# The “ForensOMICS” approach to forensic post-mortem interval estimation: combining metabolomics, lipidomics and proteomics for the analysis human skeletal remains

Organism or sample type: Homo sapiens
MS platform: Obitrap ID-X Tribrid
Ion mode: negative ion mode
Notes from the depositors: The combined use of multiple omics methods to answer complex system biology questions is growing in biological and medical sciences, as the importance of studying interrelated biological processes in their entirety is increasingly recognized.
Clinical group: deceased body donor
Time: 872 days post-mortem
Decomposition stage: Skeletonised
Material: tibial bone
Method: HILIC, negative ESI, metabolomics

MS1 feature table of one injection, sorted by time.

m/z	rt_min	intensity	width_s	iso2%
645.484	6.28	1.4e5	8	37
873.606	6.28	1.3e5	12	-
648.369	6.28	1.0e5	53	-
779.565	6.28	9.3e4	9	-
737.555	6.28	9.2e4	9	-
675.387	6.28	8.2e4	191	-
606.322	6.28	5.4e4	39	-
930.672	6.28	5.0e4	7	-
570.471	6.28	4.6e4	4	-
561.302	6.28	4.5e4	44	-
798.578	6.28	4.4e4	21	-
813.606	6.29	1.6e5	22	-
765.549	6.29	1.3e5	5	-
735.564	6.29	7.5e4	5	-
696.568	6.29	5.7e4	8	-
750.560	6.29	5.4e4	10	-
1079.715	6.29	5.0e4	12	-
769.490	6.29	4.8e4	6	-
586.324	6.29	4.3e4	19	-
670.488	6.30	9.4e4	11	-
1089.703	6.30	8.0e4	16	-
907.648	6.31	2.7e5	11	-
706.597	6.31	1.8e5	5	-
833.648	6.31	8.0e4	11	-
827.603	6.31	6.9e4	4	-
797.575	6.31	5.9e4	35	-
755.564	6.31	5.0e4	6	-
767.565	6.32	2.3e5	7	-
861.643	6.32	1.9e5	9	-
865.637	6.32	1.3e5	22	-
786.527	6.32	9.5e4	9	-
752.574	6.32	8.7e4	9	-
1059.729	6.32	4.6e4	13	-
759.500	6.33	4.2e4	5	-
643.469	6.33	4.6e4	10	-
857.620	6.35	6.4e4	12	-
832.635	6.36	1.5e5	7	-
727.534	6.36	1.4e5	6	-
795.506	6.36	5.0e4	7	-
820.566	6.36	4.5e4	6	-
